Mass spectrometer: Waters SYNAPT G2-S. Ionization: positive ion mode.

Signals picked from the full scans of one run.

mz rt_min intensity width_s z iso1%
282.111 6.11 3.0e4 25 - -
271.205 6.11 2.5e4 25 - -
291.118 6.11 2.3e4 21 - -
507.257 6.11 1.9e4 25 - -
349.237 6.11 1.8e4 42 - -
277.141 6.11 6.5e3 47 - -
533.234 6.11 3.2e3 30 - -
161.096 6.11 2.6e3 33 - -
263.126 6.11 2.0e3 25 - -
457.203 6.20 1.4e4 17 - -
273.108 6.20 5.9e3 26 - -
297.167 6.20 4.4e3 26 - -
560.306 6.20 3.9e3 17 - -
133.101 6.20 3.8e3 54 - -
269.190 6.20 2.2e3 51 - -
310.201 6.26 1.3e6 26 1 16
358.258 6.26 3.4e4 17 1 20
219.102 6.26 3.0e4 17 - -
347.221 6.26 1.9e4 30 - -
191.107 6.26 1.6e4 21 - -
564.249 6.26 1.1e4 17 - -
145.101 6.26 8.9e3 17 - -
121.101 6.26 8.0e3 17 - -
505.240 6.26 6.0e3 26 - -
173.096 6.26 4.5e3 17 - -
117.070 6.26 4.4e3 26 - -
354.227 6.26 3.9e3 21 - -
305.136 6.26 3.5e3 21 - -
245.116 6.26 3.0e3 38 - -
177.127 6.26 2.4e3 47 - -
271.063 6.34 1.2e5 21 - -
354.100 6.34 3.4e4 12 - -
246.032 6.34 3.3e4 33 - -
412.284 6.34 1.5e4 25 - -
281.172 6.34 7.3e3 16 - -
398.252 6.34 3.8e3 12 - -
303.119 6.34 2.8e3 16 - -
367.137 6.34 2.5e3 21 - -
137.061 6.34 2.3e3 30 - -
355.263 6.40 8.0e4 21 1 23
373.273 6.40 5.0e4 25 1 25
204.087 6.40 2.0e4 17 - -
337.252 6.40 1.5e4 30 - -
747.379 6.40 1.0e4 25 - -
396.271 6.40 1.0e4 26 - -
283.151 6.40 4.4e3 55 - -
305.172 6.40 4.3e3 21 - -
217.159 6.40 3.5e3 47 - -
411.233 6.40 3.1e3 17 - -
247.169 6.40 2.7e3 50 - -
119.086 6.40 2.6e3 63 - -
151.112 6.40 2.4e3 43 - -
353.155 6.40 2.3e3 25 - -
413.177 6.46 7.5e4 16 - -
274.144 6.46 4.7e4 16 - -
287.200 6.46 1.8e4 26 - -
481.206 6.46 1.5e4 21 - -
426.262 6.46 1.4e4 21 - -
293.136 6.46 1.0e4 16 - -
237.147 6.46 8.5e3 16 - -
349.198 6.46 6.7e3 16 - -
435.198 6.46 5.9e3 16 - -
397.183 6.46 5.1e3 21 - -
334.201 6.46 4.5e3 16 - -
323.182 6.46 4.3e3 54 - -
235.170 6.46 3.8e3 21 - -
265.141 6.46 3.5e3 16 - -
355.208 6.46 3.4e3 54 - -
453.208 6.46 3.1e3 29 - -
135.117 6.46 2.6e3 63 - -
437.177 6.46 2.2e3 42 - -
153.128 6.46 2.2e3 21 - -
203.070 6.46 2.2e3 38 - -
483.219 6.46 2.2e3 35 - -
330.100 6.55 7.8e5 21 - -
278.175 6.55 7.0e5 21 - -
312.217 6.55 3.7e5 17 - -
293.172 6.55 1.1e5 17 - -
391.208 6.55 1.7e4 17 - -
296.186 6.55 1.2e4 22 - -
245.048 6.55 1.1e4 43 - -
346.095 6.55 8.8e3 17 - -
328.084 6.55 8.4e3 17 - -
439.193 6.55 7.6e3 17 1 20
291.156 6.55 7.1e3 26 - -
217.032 6.55 3.8e3 43 - -
245.152 6.55 3.7e3 29 - -
147.117 6.55 3.0e3 59 - -
348.092 6.55 2.9e3 21 - -
319.151 6.55 2.2e3 42 - -
419.107 6.55 2.1e3 25 - -
314.232 6.61 3.5e5 17 1 15
356.243 6.61 7.7e4 14 - -
292.158 6.61 1.5e4 17 - -
255.159 6.61 1.1e4 14 - -
233.116 6.61 8.7e3 17 - -
448.306 6.61 8.4e3 25 - -
159.117 6.61 6.1e3 17 - -
163.076 6.61 5.3e3 17 - -
205.122 6.61 4.0e3 25 - -
